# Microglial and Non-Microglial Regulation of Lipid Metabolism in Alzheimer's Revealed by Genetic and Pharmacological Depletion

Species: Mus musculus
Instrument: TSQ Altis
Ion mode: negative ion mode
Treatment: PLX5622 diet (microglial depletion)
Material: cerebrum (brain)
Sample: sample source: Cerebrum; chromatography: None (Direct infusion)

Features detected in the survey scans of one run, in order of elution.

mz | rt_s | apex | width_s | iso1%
980.1 | 2 | 1.5e4 | 4 | -
930.7 | 2 | 9.5e3 | 7 | -
887.4 | 3 | 1.5e4 | 5 | -
978.1 | 3 | 1.1e4 | 9 | -
511.0 | 3 | 1.1e4 | 9 | -
850.5 | 4 | 2.1e4 | 8 | -
505.2 | 4 | 1.2e4 | 4 | -
919.8 | 4 | 1.1e4 | 6 | -
571.1 | 4 | 1.0e4 | 8 | -
910.1 | 4 | 8.9e3 | 10 | -
763.4 | 5 | 1.5e4 | 9 | -
915.5 | 5 | 1.5e4 | 6 | -
933.5 | 5 | 1.4e4 | 7 | -
753.7 | 5 | 1.3e4 | 8 | -
650.3 | 5 | 1.3e4 | 4 | -
674.4 | 5 | 1.2e4 | 6 | -
942.7 | 5 | 1.0e4 | 4 | -
532.4 | 5 | 9.9e3 | 9 | -
569.3 | 5 | 9.4e3 | 5 | -
759.7 | 5 | 8.5e3 | 6 | -
860.9 | 6 | 2.2e4 | 5 | -
900.0 | 6 | 2.0e4 | 5 | -
639.1 | 6 | 1.7e4 | 5 | -
880.8 | 6 | 1.6e4 | 5 | -
543.0 | 6 | 1.5e4 | 4 | -
563.8 | 6 | 9.6e3 | 7 | -
590.1 | 6 | 9.0e3 | 8 | -
588.9 | 6 | 8.8e3 | 16 | -
680.3 | 7 | 2.2e4 | 6 | -
950.7 | 7 | 1.7e4 | 5 | -
892.3 | 7 | 1.5e4 | 8 | -
795.8 | 7 | 1.2e4 | 6 | -
727.9 | 7 | 1.1e4 | 6 | -
996.4 | 7 | 8.5e3 | 6 | -
997.9 | 7 | 7.7e3 | 7 | -
653.9 | 7 | 7.5e3 | 5 | -
604.6 | 7 | 6.3e3 | 5 | -
500.3 | 7 | 5.7e3 | 7 | -
764.4 | 8 | 2.1e4 | 9 | -
602.8 | 8 | 1.9e4 | 11 | 42
598.5 | 8 | 1.7e4 | 5 | -
926.2 | 8 | 1.7e4 | 5 | -
608.3 | 8 | 1.6e4 | 5 | -
577.0 | 8 | 1.6e4 | 6 | -
750.2 | 8 | 1.3e4 | 8 | -
930.2 | 8 | 1.2e4 | 4 | -
812.8 | 8 | 1.1e4 | 7 | -
509.1 | 8 | 1.0e4 | 5 | -
945.1 | 8 | 9.6e3 | 7 | -
548.9 | 8 | 9.6e3 | 6 | -
798.4 | 9 | 2.7e4 | 4 | -
818.5 | 9 | 2.1e4 | 4 | 71
888.2 | 9 | 1.9e4 | 6 | -
851.5 | 9 | 1.8e4 | 5 | -
974.3 | 9 | 1.5e4 | 7 | -
584.2 | 9 | 1.5e4 | 4 | -
826.7 | 9 | 1.3e4 | 8 | -
531.1 | 9 | 1.3e4 | 7 | -
989.2 | 9 | 1.2e4 | 7 | -
580.1 | 9 | 9.9e3 | 3 | -
539.6 | 9 | 4.7e3 | 11 | -
937.4 | 10 | 2.0e4 | 7 | -
694.4 | 10 | 2.0e4 | 4 | -
898.1 | 10 | 1.8e4 | 7 | 85
931.5 | 10 | 1.4e4 | 5 | -
619.7 | 10 | 1.3e4 | 9 | -
740.1 | 10 | 1.1e4 | 9 | -
870.2 | 10 | 1.1e4 | 6 | -
800.1 | 10 | 6.7e3 | 4 | -
670.6 | 10 | 5.9e3 | 6 | -
591.2 | 11 | 1.8e4 | 4 | -
833.2 | 11 | 1.8e4 | 6 | -
999.3 | 11 | 1.4e4 | 11 | -
588.1 | 11 | 1.2e4 | 10 | -
660.4 | 12 | 2.5e4 | 3 | -
844.2 | 12 | 2.1e4 | 10 | -
808.3 | 12 | 1.7e4 | 11 | -
783.4 | 12 | 1.6e4 | 4 | -
922.1 | 12 | 1.5e4 | 17 | -
762.0 | 12 | 1.2e4 | 7 | -
775.2 | 12 | 1.2e4 | 10 | -
580.5 | 12 | 6.2e3 | 6 | -
955.4 | 13 | 2.4e4 | 8 | 82
993.3 | 13 | 2.3e4 | 6 | -
684.2 | 13 | 2.3e4 | 4 | -
691.3 | 13 | 2.0e4 | 9 | -
953.3 | 13 | 1.9e4 | 9 | -
759.2 | 13 | 1.5e4 | 6 | -
530.1 | 13 | 1.2e4 | 7 | -
697.0 | 13 | 1.1e4 | 13 | -
666.8 | 13 | 8.3e3 | 6 | -
568.0 | 13 | 7.3e3 | 9 | -
993.7 | 14 | 2.3e4 | 7 | -
828.3 | 14 | 2.0e4 | 5 | -
884.4 | 14 | 1.9e4 | 13 | -
655.7 | 14 | 1.1e4 | 6 | -
502.2 | 14 | 1.1e4 | 5 | -
506.1 | 14 | 1.1e4 | 7 | -
674.0 | 14 | 8.7e3 | 7 | -
937.9 | 14 | 7.2e3 | 6 | -
941.7 | 15 | 2.7e4 | 16 | -
544.4 | 15 | 1.6e4 | 11 | -
669.3 | 15 | 1.4e4 | 4 | -
736.1 | 15 | 1.4e4 | 8 | -
936.2 | 15 | 1.4e4 | 12 | -
656.1 | 15 | 1.2e4 | 4 | -
640.1 | 15 | 1.2e4 | 8 | -
984.6 | 16 | 2.4e4 | 11 | -
913.3 | 16 | 2.2e4 | 4 | -
862.3 | 16 | 2.2e4 | 7 | -
599.1 | 16 | 1.8e4 | 9 | -
873.2 | 16 | 1.3e4 | 5 | -
623.9 | 16 | 1.1e4 | 6 | -
713.7 | 16 | 8.1e3 | 6 | -
883.5 | 17 | 5.1e4 | 6 | -
858.8 | 17 | 4.0e4 | 7 | -
904.5 | 17 | 3.7e4 | 9 | -
968.7 | 17 | 3.7e4 | 35 | 62
827.4 | 17 | 3.2e4 | 4 | -
939.3 | 17 | 3.1e4 | 6 | -
815.5 | 17 | 2.7e4 | 6 | -
960.5 | 17 | 2.5e4 | 25 | -
998.5 | 17 | 2.1e4 | 8 | -
981.8 | 17 | 2.1e4 | 11 | -
578.9 | 17 | 1.1e4 | 9 | -
533.0 | 17 | 8.6e3 | 8 | -
810.5 | 18 | 5.6e4 | 5 | -
756.7 | 18 | 3.9e4 | 8 | -
915.6 | 18 | 3.4e4 | 7 | -
561.1 | 18 | 3.4e4 | 8 | -
819.5 | 18 | 2.9e4 | 20 | -
976.5 | 18 | 2.8e4 | 7 | 79
765.9 | 18 | 2.8e4 | 9 | -
852.7 | 18 | 2.8e4 | 16 | -
605.2 | 18 | 2.4e4 | 9 | -
769.8 | 18 | 2.1e4 | 7 | -
962.5 | 18 | 1.9e4 | 5 | -
938.4 | 18 | 1.6e4 | 9 | -
635.6 | 18 | 1.5e4 | 7 | -
550.3 | 19 | 5.6e4 | 7 | -
906.1 | 19 | 4.5e4 | 7 | -
889.9 | 19 | 4.4e4 | 6 | -
784.3 | 19 | 4.3e4 | 7 | -
755.7 | 19 | 3.6e4 | 4 | -
724.7 | 19 | 3.5e4 | 6 | -
983.5 | 19 | 3.2e4 | 5 | -
607.3 | 19 | 3.1e4 | 5 | -
505.2 | 19 | 3.1e4 | 5 | -
966.8 | 19 | 3.0e4 | 6 | -
899.3 | 19 | 2.9e4 | 7 | -
658.4 | 19 | 2.8e4 | 7 | -
978.5 | 19 | 2.7e4 | 6 | -
536.2 | 19 | 2.6e4 | 10 | -
771.7 | 19 | 2.3e4 | 10 | -
573.2 | 19 | 2.2e4 | 7 | -
562.8 | 19 | 2.1e4 | 8 | -
667.6 | 19 | 2.0e4 | 10 | -
898.8 | 19 | 1.8e4 | 7 | -
817.9 | 19 | 1.6e4 | 24 | -
780.0 | 19 | 1.5e4 | 8 | -
557.3 | 20 | 3.8e4 | 13 | -
950.4 | 20 | 3.6e4 | 12 | 47
525.2 | 20 | 3.6e4 | 5 | -
583.8 | 20 | 3.2e4 | 5 | -
558.4 | 20 | 3.0e4 | 8 | -
990.6 | 20 | 2.8e4 | 8 | 74
976.9 | 20 | 2.4e4 | 8 | -
959.6 | 20 | 2.3e4 | 18 | -
626.5 | 20 | 2.1e4 | 5 | -
940.4 | 20 | 2.0e4 | 12 | -
668.2 | 20 | 2.0e4 | 9 | -
583.0 | 20 | 2.0e4 | 6 | -
582.2 | 20 | 2.0e4 | 9 | -
502.5 | 20 | 1.8e4 | 5 | -
830.3 | 20 | 1.4e4 | 19 | -
822.5 | 21 | 5.9e4 | 8 | -
781.4 | 21 | 4.6e4 | 7 | -
621.4 | 21 | 3.4e4 | 8 | -
866.5 | 21 | 3.2e4 | 7 | -
692.6 | 21 | 3.0e4 | 6 | -
934.3 | 21 | 3.0e4 | 8 | -
706.3 | 21 | 2.5e4 | 10 | -
599.5 | 21 | 2.4e4 | 6 | -
880.8 | 21 | 2.2e4 | 8 | -
633.1 | 21 | 1.4e4 | 20 | -
796.5 | 22 | 5.6e4 | 17 | -
718.2 | 22 | 4.1e4 | 10 | -
854.6 | 22 | 3.3e4 | 9 | -
602.3 | 22 | 3.0e4 | 19 | -
604.4 | 22 | 2.6e4 | 4 | -
875.4 | 22 | 2.5e4 | 10 | -
927.5 | 22 | 2.4e4 | 6 | -
957.4 | 22 | 2.2e4 | 15 | -
590.5 | 22 | 2.0e4 | 8 | -
944.4 | 22 | 2.0e4 | 4 | -
997.2 | 22 | 1.8e4 | 11 | -
519.5 | 22 | 1.6e4 | 9 | -
846.2 | 22 | 1.6e4 | 14 | -
801.3 | 23 | 4.0e4 | 10 | -
618.3 | 23 | 3.1e4 | 39 | -
666.3 | 23 | 3.1e4 | 18 | -
705.2 | 23 | 2.8e4 | 14 | -
654.2 | 23 | 2.4e4 | 8 | -
980.7 | 23 | 2.1e4 | 9 | -
974.5 | 23 | 2.1e4 | 6 | -
710.7 | 23 | 2.0e4 | 14 | -
966.2 | 23 | 1.9e4 | 6 | -
705.9 | 23 | 1.7e4 | 9 | -
537.8 | 23 | 1.5e4 | 8 | -
553.7 | 23 | 1.4e4 | 5 | -
785.6 | 24 | 3.9e4 | 9 | -
923.4 | 24 | 3.8e4 | 11 | 67
605.4 | 24 | 3.5e4 | 17 | -
935.3 | 24 | 3.2e4 | 10 | -
514.4 | 24 | 2.8e4 | 36 | -
908.8 | 24 | 2.7e4 | 6 | -
925.4 | 24 | 2.6e4 | 25 | -
979.4 | 24 | 2.2e4 | 17 | -
963.3 | 24 | 2.2e4 | 9 | -
910.2 | 24 | 2.1e4 | 11 | -
706.6 | 24 | 1.7e4 | 7 | -
756.5 | 25 | 5.4e4 | 8 | -
713.2 | 25 | 4.3e4 | 9 | -
820.5 | 25 | 4.2e4 | 15 | -
920.1 | 25 | 4.1e4 | 6 | -
953.5 | 25 | 3.4e4 | 12 | -
871.3 | 25 | 2.8e4 | 17 | -
968.4 | 25 | 2.7e4 | 12 | -
803.5 | 25 | 2.7e4 | 15 | -
958.5 | 25 | 2.6e4 | 4 | -
904.1 | 25 | 2.4e4 | 10 | -
998.7 | 25 | 2.4e4 | 7 | -
558.2 | 25 | 2.3e4 | 7 | -
943.8 | 25 | 2.3e4 | 8 | -
993.1 | 25 | 2.2e4 | 5 | -
574.0 | 25 | 2.0e4 | 8 | -
935.0 | 25 | 1.9e4 | 13 | -
946.3 | 25 | 1.8e4 | 15 | -
630.6 | 25 | 1.8e4 | 6 | -
900.9 | 25 | 1.6e4 | 6 | -
729.6 | 26 | 6.2e4 | 19 | -
832.9 | 26 | 4.3e4 | 8 | -
510.3 | 26 | 3.8e4 | 5 | -
825.6 | 26 | 3.7e4 | 12 | -
965.4 | 26 | 3.3e4 | 12 | -
803.1 | 26 | 3.1e4 | 6 | -
951.6 | 26 | 3.0e4 | 17 | -
898.4 | 26 | 3.0e4 | 5 | -
932.3 | 26 | 2.7e4 | 11 | -
664.6 | 26 | 2.7e4 | 8 | -
674.8 | 26 | 2.4e4 | 6 | -
991.7 | 26 | 2.2e4 | 15 | -
802.2 | 26 | 1.9e4 | 11 | -
799.1 | 27 | 4.4e4 | 8 | -
974.8 | 27 | 2.6e4 | 12 | -
964.4 | 27 | 2.5e4 | 11 | -
574.3 | 27 | 2.3e4 | 15 | -
928.8 | 27 | 2.2e4 | 10 | -
607.8 | 27 | 2.0e4 | 5 | -
986.2 | 27 | 1.9e4 | 22 | -
760.6 | 28 | 5.2e4 | 9 | -
851.7 | 28 | 4.4e4 | 22 | -
641.4 | 28 | 4.4e4 | 8 | -
719.5 | 28 | 3.7e4 | 24 | -
946.8 | 28 | 3.3e4 | 13 | -
706.4 | 28 | 2.8e4 | 19 | 69
935.7 | 28 | 2.7e4 | 20 | -
949.9 | 28 | 2.6e4 | 6 | -
620.5 | 28 | 2.4e4 | 8 | -
637.9 | 28 | 1.3e4 | 8 | -
853.6 | 29 | 3.8e4 | 23 | -
855.2 | 29 | 3.4e4 | 8 | -
899.6 | 29 | 3.2e4 | 17 | -
623.2 | 29 | 3.2e4 | 17 | -
982.9 | 29 | 3.0e4 | 16 | -
955.4 | 29 | 3.0e4 | 5 | -
942.8 | 29 | 2.5e4 | 14 | -
973.1 | 29 | 2.4e4 | 13 | -
575.3 | 30 | 4.4e4 | 41 | -
544.2 | 30 | 3.3e4 | 12 | -
929.6 | 30 | 3.2e4 | 6 | -
853.2 | 30 | 3.1e4 | 10 | 70
956.9 | 30 | 3.0e4 | 13 | -
983.6 | 30 | 3.0e4 | 12 | 63
954.7 | 30 | 2.8e4 | 18 | -
649.1 | 30 | 2.5e4 | 15 | -
992.7 | 30 | 2.4e4 | 4 | -
616.2 | 30 | 2.3e4 | 12 | -
753.5 | 31 | 5.0e4 | 16 | -
897.3 | 31 | 4.4e4 | 9 | -
631.3 | 31 | 3.8e4 | 10 | -
785.3 | 31 | 3.8e4 | 10 | -
921.1 | 31 | 3.4e4 | 8 | -
909.5 | 31 | 3.4e4 | 23 | -
639.3 | 31 | 3.4e4 | 9 | -
808.2 | 31 | 3.2e4 | 7 | -
578.3 | 31 | 3.1e4 | 17 | -
654.5 | 31 | 3.0e4 | 10 | -
585.4 | 31 | 3.0e4 | 29 | -
999.0 | 31 | 2.7e4 | 6 | -
898.7 | 31 | 2.4e4 | 21 | -
969.3 | 31 | 2.0e4 | 8 | -
850.7 | 32 | 4.8e4 | 25 | -
828.5 | 32 | 4.7e4 | 15 | -
866.5 | 32 | 4.4e4 | 11 | -
945.3 | 32 | 3.6e4 | 6 | -
781.7 | 32 | 3.4e4 | 16 | -
876.3 | 32 | 3.1e4 | 9 | -
520.3 | 32 | 2.9e4 | 27 | -
669.4 | 32 | 2.7e4 | 18 | -
975.2 | 32 | 2.5e4 | 13 | -
947.7 | 32 | 2.3e4 | 7 | -
629.8 | 33 | 2.7e4 | 9 | -
971.1 | 33 | 2.5e4 | 6 | -
548.6 | 33 | 1.8e4 | 9 | -
989.8 | 33 | 1.6e4 | 8 | -
733.0 | 33 | 1.5e4 | 11 | -
636.1 | 33 | 1.2e4 | 14 | -
610.1 | 33 | 1.2e4 | 6 | -
983.3 | 34 | 4.4e4 | 10 | -
970.6 | 34 | 3.8e4 | 19 | 86
855.6 | 34 | 3.5e4 | 17 | -
917.1 | 34 | 2.8e4 | 12 | -
987.2 | 34 | 2.8e4 | 6 | 77
621.8 | 34 | 1.9e4 | 13 | -
881.4 | 35 | 4.2e4 | 23 | -
900.6 | 35 | 4.0e4 | 7 | -
743.8 | 35 | 3.9e4 | 7 | -
962.8 | 35 | 3.5e4 | 10 | 80
818.9 | 35 | 3.5e4 | 11 | -
694.3 | 35 | 3.1e4 | 8 | -
958.6 | 35 | 2.8e4 | 8 | -
961.5 | 35 | 2.8e4 | 39 | -
966.0 | 35 | 2.7e4 | 5 | 95
941.4 | 35 | 2.7e4 | 21 | -
938.3 | 35 | 2.6e4 | 12 | -
996.3 | 35 | 2.4e4 | 17 | -
903.0 | 35 | 1.6e4 | 8 | -
800.6 | 36 | 4.5e4 | 21 | -
907.9 | 36 | 4.1e4 | 23 | -
870.5 | 36 | 4.0e4 | 24 | -
903.6 | 36 | 3.6e4 | 21 | -
881.8 | 36 | 3.5e4 | 6 | -
699.2 | 36 | 3.4e4 | 26 | -
934.6 | 36 | 3.4e4 | 23 | -
936.6 | 36 | 3.0e4 | 22 | -
682.4 | 36 | 2.8e4 | 17 | -
604.5 | 36 | 2.1e4 | 9 | -
669.6 | 36 | 2.0e4 | 4 | -
978.3 | 36 | 1.9e4 | 20 | -
794.2 | 36 | 1.9e4 | 10 | -
798.6 | 37 | 8.9e4 | 31 | -
849.3 | 37 | 3.7e4 | 9 | -
638.4 | 37 | 3.2e4 | 14 | -
556.3 | 37 | 3.1e4 | 33 | -
563.8 | 37 | 3.0e4 | 8 | -
676.6 | 37 | 2.8e4 | 9 | 57
712.0 | 37 | 2.4e4 | 14 | -
655.0 | 37 | 1.8e4 | 18 | -
582.7 | 37 | 1.7e4 | 8 | -
726.0 | 37 | 1.6e4 | 8 | -
880.4 | 38 | 3.5e4 | 13 | -
988.9 | 38 | 3.2e4 | 18 | -
976.9 | 38 | 2.3e4 | 7 | -
979.0 | 38 | 1.9e4 | 13 | -
892.5 | 39 | 5.9e4 | 12 | -
522.2 | 39 | 4.3e4 | 13 | -
570.3 | 39 | 3.3e4 | 25 | -
965.2 | 39 | 3.3e4 | 8 | -
951.3 | 39 | 3.2e4 | 10 | -
983.9 | 39 | 2.8e4 | 16 | -
973.5 | 39 | 2.7e4 | 27 | -
947.5 | 39 | 2.6e4 | 15 | -
761.5 | 40 | 4.8e4 | 18 | -
710.0 | 40 | 4.0e4 | 6 | -
736.9 | 40 | 3.5e4 | 13 | -
579.4 | 40 | 3.3e4 | 36 | -
681.4 | 40 | 3.2e4 | 21 | -
874.2 | 40 | 2.2e4 | 13 | -
587.7 | 40 | 2.0e4 | 7 | -
974.6 | 41 | 5.1e4 | 5 | -
865.1 | 41 | 4.9e4 | 11 | -
831.5 | 41 | 4.2e4 | 15 | -
941.8 | 41 | 3.5e4 | 8 | -
993.5 | 41 | 3.4e4 | 11 | 100
801.6 | 41 | 3.3e4 | 20 | -
945.6 | 41 | 2.8e4 | 14 | -
936.7 | 41 | 2.7e4 | 5 | -
662.4 | 41 | 2.6e4 | 24 | -
691.7 | 41 | 2.4e4 | 8 | -
918.3 | 41 | 2.3e4 | 12 | -
787.9 | 41 | 2.0e4 | 8 | -
949.5 | 42 | 4.3e4 | 6 | -
896.6 | 42 | 3.9e4 | 27 | -
997.6 | 42 | 3.5e4 | 16 | -
964.2 | 42 | 2.8e4 | 16 | -
713.4 | 43 | 3.6e4 | 23 | -
851.1 | 43 | 3.1e4 | 11 | -
913.2 | 43 | 3.0e4 | 8 | -
802.1 | 43 | 3.0e4 | 6 | -
